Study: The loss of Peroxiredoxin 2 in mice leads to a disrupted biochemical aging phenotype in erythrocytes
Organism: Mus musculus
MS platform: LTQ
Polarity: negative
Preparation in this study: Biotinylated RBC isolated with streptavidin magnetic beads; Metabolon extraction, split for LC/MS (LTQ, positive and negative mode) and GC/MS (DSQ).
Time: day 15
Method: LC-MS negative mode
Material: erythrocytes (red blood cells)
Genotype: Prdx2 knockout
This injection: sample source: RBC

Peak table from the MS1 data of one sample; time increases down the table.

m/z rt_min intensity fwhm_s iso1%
447.8 3.85 1.6e3 3 -
485.4 3.85 1.6e3 3 -
248.3 3.85 1.4e3 8 -
313.2 3.86 5.4e3 2 -
339.4 3.86 2.1e3 5 -
421.9 3.86 1.9e3 4 -
568.6 3.86 1.5e3 2 -
740.9 3.86 1.5e3 2 -
448.9 3.86 1.5e3 4 -
358.7 3.86 1.5e3 5 -
442.9 3.86 1.5e3 14 -
406.8 3.86 1.4e3 6 -
392.7 3.86 1.4e3 4 -
286.6 3.87 3.4e3 4 -
250.3 3.87 3.2e3 8 -
401.1 3.87 2.7e3 4 43
226.3 3.87 2.4e3 12 -
341.1 3.87 2.4e3 4 -
398.3 3.87 2.0e3 4 -
436.4 3.87 1.7e3 3 -
331.5 3.87 1.6e3 10 -
462.1 3.87 1.5e3 5 -
288.9 3.87 1.5e3 7 -
470.3 3.87 1.4e3 5 -
228.3 3.88 6.9e3 4 -
300.8 3.88 3.1e3 4 -
512.3 3.88 1.6e3 6 -
378.6 3.88 1.6e3 3 -
342.5 3.88 2.6e3 5 -
315.1 3.88 2.1e3 5 -
291.2 3.88 1.8e3 5 -
493.7 3.88 1.8e3 2 -
324.4 3.88 1.6e3 3 -
367.3 3.89 2.0e3 5 -
371.8 3.89 1.6e3 5 -
419.0 3.89 1.5e3 5 -
434.1 3.90 2.0e3 7 -
272.4 3.90 1.9e3 4 -
379.0 3.90 1.8e3 5 -
540.4 3.91 2.3e3 7 -
234.1 3.91 1.9e3 4 -
240.2 3.91 1.8e3 7 -
359.6 3.91 1.4e3 7 -
434.6 3.91 1.8e3 6 -
490.6 3.91 1.8e3 6 -
432.9 3.91 1.6e3 5 -
375.2 3.91 1.6e3 6 -
309.2 3.92 2.2e3 10 -
345.8 3.92 1.4e3 7 -
474.5 3.92 1.4e3 7 -
445.9 3.93 1.7e3 6 -
521.0 3.93 1.6e3 4 -
411.9 3.93 1.6e3 5 -
437.5 3.94 1.7e3 4 -
415.4 3.94 1.7e3 4 -
349.2 3.94 1.6e3 7 -
217.4 3.94 1.6e3 2 -
260.2 3.94 1.5e3 4 -
765.8 3.94 1.5e3 3 -
480.6 3.94 1.4e3 2 -
202.3 3.94 5.1e3 3 -
367.6 3.94 2.2e3 5 -
350.3 3.94 1.9e3 5 -
294.3 3.94 1.8e3 4 -
348.2 3.94 1.8e3 10 -
322.9 3.94 1.7e3 3 -
388.2 3.94 1.7e3 7 -
345.0 3.95 3.7e3 3 -
286.4 3.95 3.3e3 5 -
347.2 3.95 2.2e3 4 -
488.9 3.95 1.5e3 6 -
407.7 3.95 1.4e3 10 -
538.8 3.96 1.4e3 2 -
567.8 3.96 1.3e3 2 -
228.9 3.97 1.2e4 51 -
298.2 3.97 7.8e3 2 -
341.2 3.97 2.4e3 4 -
517.9 3.97 1.7e3 3 -
442.0 3.97 1.5e3 2 -
326.6 3.97 2.7e3 7 -
456.4 3.97 2.4e3 2 -
352.0 3.97 1.7e3 3 -
327.3 3.98 2.2e3 5 -
140.2 3.98 2.1e3 20 -
468.2 3.98 1.7e3 2 -
444.2 3.98 1.5e3 4 -
500.1 3.98 1.4e3 3 -
408.8 3.98 1.4e3 3 -
266.7 3.99 2.9e3 7 -
418.6 3.99 2.7e3 2 -
370.5 3.99 2.0e3 5 -
562.3 3.99 1.9e3 3 -
287.1 3.99 1.8e3 4 -
216.3 3.99 1.8e3 5 -
478.0 3.99 1.7e3 6 -
615.9 3.99 1.5e3 4 -
406.7 3.99 1.4e3 2 -
518.3 4.00 2.0e3 10 -
480.3 4.00 1.8e3 4 -
540.9 4.00 1.4e3 3 -
177.1 4.00 4.5e3 6 -
259.2 4.00 4.1e3 5 -
258.4 4.00 2.7e3 3 -
447.8 4.00 1.7e3 3 -
463.6 4.00 1.5e3 5 -
481.1 4.00 1.4e3 4 -
392.7 4.01 2.6e3 2 -
414.2 4.01 1.9e3 5 -
215.2 4.02 6.3e3 6 -
313.3 4.02 5.9e3 3 -
328.8 4.02 5.6e3 6 -
301.1 4.02 3.3e3 3 -
450.4 4.02 1.6e3 6 -
387.9 4.02 1.5e3 4 -
350.0 4.02 1.5e3 6 -
483.8 4.02 1.4e3 4 -
521.5 4.02 1.3e3 3 -
316.4 4.02 7.6e3 4 -
250.7 4.02 7.2e3 15 -
352.5 4.02 4.3e3 3 -
416.4 4.02 3.2e3 4 -
701.0 4.02 2.9e3 4 34
489.9 4.02 2.6e3 3 -
429.0 4.02 2.2e3 3 -
366.9 4.02 2.2e3 2 -
629.2 4.02 2.2e3 2 -
498.4 4.02 2.2e3 3 -
478.6 4.02 1.9e3 3 -
857.1 4.02 1.9e3 2 -
357.9 4.02 1.8e3 2 -
509.5 4.02 1.8e3 2 -
464.6 4.02 1.7e3 2 -
380.3 4.02 1.5e3 3 -
807.8 4.02 1.5e3 3 -
340.0 4.02 1.4e3 3 -
431.5 4.02 1.4e3 2 -
228.7 4.03 1.4e4 3 -
587.8 4.03 9.5e3 2 -
316.1 4.03 9.1e3 3 -
372.7 4.03 5.6e3 18 -
359.2 4.03 5.2e3 3 -
355.1 4.03 5.2e3 2 -
296.5 4.03 3.6e3 4 -
222.1 4.03 3.4e3 3 -
303.3 4.03 3.1e3 4 -
412.8 4.03 3.0e3 3 -
462.7 4.03 2.6e3 4 -
442.8 4.03 2.3e3 3 -
192.1 4.03 2.3e3 2 -
292.0 4.03 2.0e3 3 -
620.6 4.03 1.9e3 3 -
658.0 4.03 1.8e3 3 -
368.9 4.03 1.7e3 3 -
307.2 4.03 1.6e3 2 -
444.7 4.03 1.6e3 2 -
349.1 4.03 1.5e3 3 -
703.7 4.03 1.5e3 2 -
519.9 4.03 1.5e3 4 -
219.9 4.04 1.4e4 2 -
315.5 4.04 9.2e3 2 -
178.2 4.04 7.3e3 6 -
218.1 4.04 5.7e3 4 -
221.2 4.04 4.1e3 2 -
463.2 4.04 4.1e3 3 -
732.7 4.04 3.8e3 3 37
344.5 4.04 3.5e3 3 -
261.3 4.04 3.5e3 2 -
586.9 4.04 3.1e3 3 -
470.6 4.04 2.9e3 1 38
610.3 4.04 2.8e3 4 -
328.4 4.04 2.8e3 1 -
426.7 4.04 2.7e3 3 -
370.2 4.04 2.4e3 2 -
706.2 4.04 2.3e3 3 -
546.4 4.04 2.3e3 2 -
362.1 4.04 2.1e3 3 -
854.8 4.04 2.1e3 1 -
871.3 4.04 1.9e3 3 -
526.8 4.04 1.7e3 3 -
493.0 4.04 1.7e3 4 -
248.6 4.04 1.6e3 4 -
614.1 4.04 1.6e3 2 -
821.8 4.04 1.6e3 3 -
421.9 4.04 1.5e3 2 -
389.2 4.04 1.5e3 3 -
667.9 4.04 1.3e3 6 -
203.1 4.04 9.7e3 3 -
223.1 4.04 3.4e3 5 -
264.3 4.04 3.3e3 11 -
789.0 4.04 3.2e3 3 -
275.2 4.04 2.6e3 4 -
372.0 4.04 2.5e3 4 -
477.4 4.04 2.4e3 2 -
559.6 4.04 2.3e3 2 -
671.1 4.04 2.2e3 4 -
500.7 4.04 2.1e3 9 -
506.9 4.04 1.9e3 3 -
379.2 4.04 1.9e3 5 -
342.9 4.04 1.7e3 4 -
479.2 4.04 1.6e3 12 -
